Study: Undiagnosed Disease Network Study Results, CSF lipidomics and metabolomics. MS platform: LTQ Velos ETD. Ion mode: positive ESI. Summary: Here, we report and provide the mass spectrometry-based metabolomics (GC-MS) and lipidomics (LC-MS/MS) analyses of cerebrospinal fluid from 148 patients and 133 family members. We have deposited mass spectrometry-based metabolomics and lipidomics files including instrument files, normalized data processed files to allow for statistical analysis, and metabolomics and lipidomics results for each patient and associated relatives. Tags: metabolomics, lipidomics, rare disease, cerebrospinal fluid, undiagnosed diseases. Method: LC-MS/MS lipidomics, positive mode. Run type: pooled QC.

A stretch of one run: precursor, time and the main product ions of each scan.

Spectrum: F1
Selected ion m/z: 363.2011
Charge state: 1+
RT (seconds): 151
n,Mass,INTENSITY
1,193.072,100
2,215.071,37
3,345.210,22
4,303.100,16
5,281.027,10
6,331.196,9
7,327.160,9
8,163.138,7
9,309.241,7
10,332.332,7
11,346.167,6
12,305.070,6
13,267.290,6
14,275.251,6
15,289.121,5
16,288.172,4
17,128.994,3
18,295.249,3
19,297.170,3
20,193.987,3
21,177.141,2
22,283.296,2
23,191.135,2
24,251.154,2
25,301.081,2
26,235.090,2
27,199.214,2
28,105.051,2
29,317.188,2
30,216.247,2
31,287.279,2
32,342.103,2
33,273.312,2
34,333.293,2
35,307.294,2
36,237.131,2

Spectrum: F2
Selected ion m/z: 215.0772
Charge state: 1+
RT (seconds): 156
n,Mass,INTENSITY
1,119.090,100
2,83.066,22
3,197.093,14
4,165.076,13
5,97.081,11
6,154.122,5
7,183.146,5
8,185.117,4
9,187.096,3
10,137.171,3
11,97.871,2
12,179.162,2
13,169.215,2
14,89.112,1

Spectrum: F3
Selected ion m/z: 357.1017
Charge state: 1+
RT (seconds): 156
n,Mass,INTENSITY
1,193.085,100
2,297.007,16
3,348.719,13
4,301.044,4
5,274.977,3
6,340.280,3
7,187.002,2
8,339.288,2
9,322.209,2
10,276.099,1
11,349.362,1

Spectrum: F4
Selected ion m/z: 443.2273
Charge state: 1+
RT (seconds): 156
n,Mass,INTENSITY
1,443.228,100
2,361.126,97
3,383.085,81
4,273.053,63
5,434.764,57
6,292.999,48
7,313.067,43
8,425.324,36
9,279.021,35
10,381.089,28
11,311.174,23
12,411.269,23
13,355.199,22
14,295.125,21
15,177.189,20
16,193.132,20
17,211.089,19
18,191.939,19
19,426.329,18
20,237.048,17
21,132.993,17
22,197.143,16
23,223.083,16
24,231.148,16
25,369.246,15
26,255.199,15
27,420.949,14
28,269.164,14
29,221.174,13
30,296.190,13
31,385.150,12
32,382.365,12
33,362.039,10
34,297.132,10
35,400.276,8
36,235.190,8

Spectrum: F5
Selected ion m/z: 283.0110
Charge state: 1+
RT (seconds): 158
n,Mass,INTENSITY
1,177.133,100
2,133.092,79
3,89.120,55
4,265.106,35
5,195.226,17
6,239.229,14
7,221.192,10
8,209.124,7
9,119.070,5
10,150.164,4
11,223.219,3
12,265.957,2
13,201.088,2
14,155.083,2
15,207.236,2
16,215.168,2
17,169.210,1
18,205.072,1
19,181.150,1
20,252.202,1
21,138.061,1

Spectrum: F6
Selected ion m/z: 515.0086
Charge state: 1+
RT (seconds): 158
n,Mass,INTENSITY
1,186.996,100
2,268.999,48
3,104.992,33

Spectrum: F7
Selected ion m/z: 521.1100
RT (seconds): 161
n,Mass,INTENSITY
1,350.994,100
2,461.003,52
3,504.287,32
4,503.336,19
5,438.999,14
6,350.359,8
7,512.477,6
8,269.011,5
9,489.338,4
10,357.135,3
11,349.163,2
12,459.555,2
13,321.159,1
14,351.834,1
15,446.411,1

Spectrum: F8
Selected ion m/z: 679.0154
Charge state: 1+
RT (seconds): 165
n,Mass,INTENSITY
1,268.999,100
2,186.996,48
3,104.992,11
4,351.003,1

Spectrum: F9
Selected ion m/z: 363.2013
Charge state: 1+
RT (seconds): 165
n,Mass,INTENSITY
1,345.229,100
2,327.200,72
3,215.055,41
4,193.120,37
5,309.186,30
6,281.131,30
7,267.196,27
8,285.206,24
9,163.147,22
10,297.197,20
11,291.253,11
12,249.252,8
13,279.236,7
14,121.084,7
15,283.287,6
16,299.243,6
17,269.288,6
18,346.213,6
19,301.263,5
20,315.225,5
21,171.215,5
22,303.231,5
23,251.188,4
24,263.296,4
25,173.175,4
26,199.106,3
27,261.249,3
28,317.197,3
29,177.194,3
30,225.137,3
31,295.266,3
32,185.089,2
33,247.092,2
34,265.293,2
35,147.174,2
36,333.137,2

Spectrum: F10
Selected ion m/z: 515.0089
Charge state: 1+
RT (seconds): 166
n,Mass,INTENSITY
1,186.996,100
2,268.999,45
3,104.992,33

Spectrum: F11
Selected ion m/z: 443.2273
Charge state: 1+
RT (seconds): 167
n,Mass,INTENSITY
1,128.954,100
2,443.225,48
3,301.044,33
4,299.038,22
5,300.040,14
6,295.103,14
7,123.042,14
8,181.084,13
9,192.004,12
10,255.121,12
11,193.007,9
12,137.058,9
13,311.149,9
14,361.030,8
15,237.146,8
16,197.078,7
17,251.123,6
18,279.059,6
19,313.162,6
20,215.074,6
21,374.277,5
22,234.242,5
23,409.013,5
24,173.976,5
25,174.184,5
26,222.797,5
27,289.731,5
28,119.854,5

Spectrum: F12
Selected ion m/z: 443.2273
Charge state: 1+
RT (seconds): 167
n,Mass,INTENSITY
1,383.047,100
2,361.176,88
3,273.037,43
4,293.079,30
5,313.170,28
6,295.214,24
7,382.131,23
8,255.143,21
9,278.953,21
10,311.187,20
11,425.331,16
12,237.148,16
13,374.960,14
14,383.803,14
15,123.096,14
16,239.171,13
17,381.141,13
18,369.362,12
19,192.086,12
20,269.179,12
21,195.064,11
22,181.114,11
23,325.226,11
24,193.064,9
25,310.252,9
26,235.208,8
27,398.750,8
28,355.410,7
29,211.046,7
30,197.127,7
31,359.418,7
32,329.275,7
33,362.184,6
34,327.245,6
35,252.995,6
36,137.180,6

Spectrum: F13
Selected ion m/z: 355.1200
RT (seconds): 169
n,Mass,INTENSITY
1,299.006,100
2,273.124,70
3,191.030,68
4,223.095,35
5,267.121,35
6,215.077,24
7,181.084,21
8,209.079,19
9,192.004,16
10,183.063,14
11,197.079,12
12,273.075,10
13,193.121,9
14,128.954,9
15,213.198,7
16,193.095,7
17,181.128,7
18,132.986,7
19,167.911,6
20,114.114,6
21,212.804,6

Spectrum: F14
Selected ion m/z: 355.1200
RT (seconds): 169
n,Mass,INTENSITY
1,273.147,100
2,299.049,28
3,337.233,18
4,295.053,12
5,192.110,11
6,267.163,11
7,191.009,11
8,223.204,7
9,209.071,6
10,215.021,6
11,297.165,4
12,193.207,4
13,273.823,4
14,281.256,4
15,183.095,3
16,222.283,3
17,197.026,3
18,181.163,3
19,309.309,3
20,338.156,2
21,319.286,2
22,251.206,2
23,225.132,2
24,293.244,2
25,133.088,2
26,211.173,2
27,239.171,2
28,280.257,2
29,323.158,2
30,237.286,2
31,313.159,2
32,279.212,2
33,179.179,2
34,167.161,2
35,266.166,1
36,255.225,1

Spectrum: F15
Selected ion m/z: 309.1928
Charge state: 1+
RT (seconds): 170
n,Mass,INTENSITY
1,251.125,100
2,207.100,77
3,221.114,76
4,128.953,71
5,251.090,62
6,249.110,45
7,291.120,37
8,193.093,28
9,123.042,27
10,125.020,26
11,264.139,24
12,129.073,24
13,105.063,20
14,105.870,19

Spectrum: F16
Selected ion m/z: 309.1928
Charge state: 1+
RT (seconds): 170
n,Mass,INTENSITY
1,309.190,100
2,291.228,45
3,227.064,36
4,251.227,29
5,175.133,27
6,117.042,26
7,249.146,24
8,221.085,16
9,193.123,13
10,273.131,12
11,263.266,11
12,235.091,9
13,277.130,7
14,137.130,7
15,154.142,6
16,231.233,6
17,123.114,5
18,237.261,5
19,179.130,5
20,171.004,5
21,278.157,4
22,144.936,4
23,207.183,4
24,266.144,4
25,253.261,4
26,169.219,4
27,267.182,4
28,183.196,4
29,195.121,4
30,176.137,3
31,165.127,3
32,203.184,3
33,239.267,3
34,163.165,3
35,247.159,3
36,209.233,3

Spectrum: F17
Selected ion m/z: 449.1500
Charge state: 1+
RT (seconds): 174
n,Mass,INTENSITY
1,393.087,100
2,337.025,58
3,449.147,15
4,260.993,9
5,147.117,2

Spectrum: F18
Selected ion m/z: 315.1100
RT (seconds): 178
n,Mass,INTENSITY
1,283.108,100
2,255.113,70
3,187.112,26
4,283.011,24
5,241.098,18
6,219.042,11
7,255.160,9
8,164.922,9
9,269.193,6
10,239.194,5
11,118.988,5
12,146.042,5
13,296.877,5
14,103.949,5

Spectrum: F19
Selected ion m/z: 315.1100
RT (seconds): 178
n,Mass,INTENSITY
1,283.104,100
2,297.205,66
3,269.134,32
4,255.144,30
5,187.072,19
6,298.180,13
7,183.138,12
8,279.211,11
9,257.161,8
10,221.033,7
11,227.120,7
12,273.192,7
13,216.181,6
14,287.216,6
15,181.152,6
16,253.123,6
17,201.143,6
18,211.184,5
19,167.038,5
20,242.255,5
21,233.132,5
22,241.241,5
23,245.128,5
24,217.088,5
25,123.126,4
26,199.037,4
27,209.083,4
28,155.180,4
29,230.227,4
30,285.187,4
31,165.136,4
32,169.118,3
33,197.163,3
34,225.166,3
35,239.134,3
36,254.211,3

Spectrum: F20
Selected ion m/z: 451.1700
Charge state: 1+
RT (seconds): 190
n,Mass,INTENSITY
1,331.131,100
2,395.103,92
3,387.194,54
4,433.155,51
5,377.093,42
6,451.164,37
7,165.032,17
8,339.040,14
9,369.184,8
10,231.079,8
11,321.030,7
12,175.016,5
13,313.121,5
14,275.069,4
15,117.010,3
16,135.021,3
17,147.021,2
18,181.027,2
19,347.083,2
20,283.110,2

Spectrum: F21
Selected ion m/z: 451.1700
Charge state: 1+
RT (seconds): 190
n,Mass,INTENSITY
1,395.097,100
2,387.203,49
3,433.148,44
4,331.135,4
5,377.130,2
6,433.830,2
7,391.148,1
8,369.183,1
9,339.019,1

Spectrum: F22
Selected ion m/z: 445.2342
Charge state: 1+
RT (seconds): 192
n,Mass,INTENSITY
1,427.175,100
2,429.126,81
3,428.211,76
4,385.046,50
5,387.275,47
6,389.008,37
7,313.127,32
8,255.174,20
9,357.172,17
10,413.457,17
11,253.158,16
12,363.069,15
13,371.175,15
14,238.999,14
15,399.363,14
16,297.106,14
17,211.114,13
18,410.247,13
19,409.254,12
20,355.168,12
21,329.175,12
22,283.213,11
23,436.733,11
24,181.096,11
25,325.173,11
26,341.023,10
27,401.052,10
28,271.202,10
29,241.120,9
30,327.111,9
31,195.103,9
32,235.199,9
33,285.066,9
34,199.147,9
35,269.183,8
36,343.106,8

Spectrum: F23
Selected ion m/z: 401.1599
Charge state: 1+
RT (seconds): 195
n,Mass,INTENSITY
1,265.060,100
2,383.117,75
3,345.111,17
4,119.063,7
5,128.985,3
6,384.058,2
7,341.146,2
8,229.170,2
9,247.172,2
10,343.261,1
11,326.984,1
12,111.102,1

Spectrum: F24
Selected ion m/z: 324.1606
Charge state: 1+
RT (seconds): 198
n,Mass,INTENSITY
1,306.107,100
2,307.158,50
3,264.192,19
4,265.152,16
5,292.149,16
6,291.121,15
7,282.158,13
8,278.310,11
9,99.110,10
10,263.174,10
11,267.124,10
12,180.156,7
13,266.162,7
14,209.142,7
15,250.248,6
16,296.346,6
17,236.289,6
18,288.127,6
19,237.181,5
20,251.193,5
21,246.253,5
22,279.343,5
23,289.211,5
24,260.240,4
25,226.267,4
26,137.171,4
27,253.184,4
28,281.221,4
29,126.107,4
30,200.154,3
31,202.149,3
32,123.087,3
33,238.267,3
34,224.047,3
35,279.994,3
36,151.856,3

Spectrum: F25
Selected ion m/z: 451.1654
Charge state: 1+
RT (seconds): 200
n,Mass,INTENSITY
1,395.109,100
2,387.201,54
3,433.140,45
4,331.119,4
5,377.146,2
6,391.165,1
7,369.194,1
8,339.104,1

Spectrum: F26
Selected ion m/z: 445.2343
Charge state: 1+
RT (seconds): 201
n,Mass,INTENSITY
1,427.164,100
2,428.208,76
3,429.124,76
4,385.055,56
5,387.159,37
6,357.229,33
7,295.179,26
8,436.811,23
9,413.205,21
10,371.317,21
11,399.266,15
12,341.123,14
13,313.282,14
14,255.158,13
15,409.382,12
16,369.072,11
17,181.064,11
18,283.104,11
19,253.203,11
20,347.215,10
21,195.144,10
22,401.148,10
23,329.254,9
24,391.230,9
25,271.047,9
26,333.173,8
27,385.982,8
28,359.229,8
29,299.166,8
30,363.361,8
31,411.342,8
32,382.246,7
33,209.159,7
34,137.125,7
35,210.976,7
36,383.212,6

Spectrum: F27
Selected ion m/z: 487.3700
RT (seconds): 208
n,Mass,INTENSITY
1,184.169,100
2,185.128,74
3,386.244,28
4,303.162,27
5,302.163,19
6,385.265,10
7,186.166,8
8,102.088,6
9,387.264,6
10,304.162,6
11,431.177,3
12,128.104,3
13,469.289,3
14,346.273,3
15,425.301,2
16,468.483,2
17,103.074,2
18,129.110,2
19,427.102,1

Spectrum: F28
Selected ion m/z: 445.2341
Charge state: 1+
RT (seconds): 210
n,Mass,INTENSITY
1,428.248,100
2,427.273,93
3,429.198,75
4,387.277,39
5,385.071,34
6,436.898,26
7,327.318,16
8,329.154,16
9,409.261,15
10,426.271,15
11,343.183,15
12,313.266,14
13,399.278,13
14,341.098,13
15,413.260,12
16,357.134,11
17,294.976,11
18,285.155,10
19,401.359,10
20,410.274,10
21,383.142,10
22,245.079,10
23,255.015,10
24,331.365,10
25,325.149,9
26,415.015,9
27,195.143,8
28,386.062,8
29,360.024,8
30,305.157,8
31,403.379,7
32,181.158,7
33,333.378,7
34,277.275,7
35,369.307,7
36,197.138,6

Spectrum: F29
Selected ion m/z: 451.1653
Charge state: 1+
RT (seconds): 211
n,Mass,INTENSITY
1,395.114,100
2,387.188,54
3,433.138,46
4,331.222,5
5,377.055,2
6,339.005,2

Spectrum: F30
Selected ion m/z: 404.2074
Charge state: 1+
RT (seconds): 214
n,Mass,INTENSITY
1,387.150,100
2,386.388,20
3,369.078,9
4,341.182,7
5,327.078,5
6,346.217,3
7,344.251,3
8,368.306,3
9,361.060,2
10,359.281,2
11,319.042,2
12,203.048,2
13,123.082,2
14,157.085,2
15,272.183,2
16,347.205,2
17,255.052,2
18,355.238,2
19,263.195,2
20,348.076,1
21,115.069,1
22,374.192,1
23,331.199,1
24,139.154,1
25,127.127,1
26,286.062,1
27,267.229,1
28,340.118,1
29,99.082,1
30,196.141,1
31,330.215,1
32,169.037,1
33,274.239,1
34,351.265,1
35,385.365,1
36,243.208,1
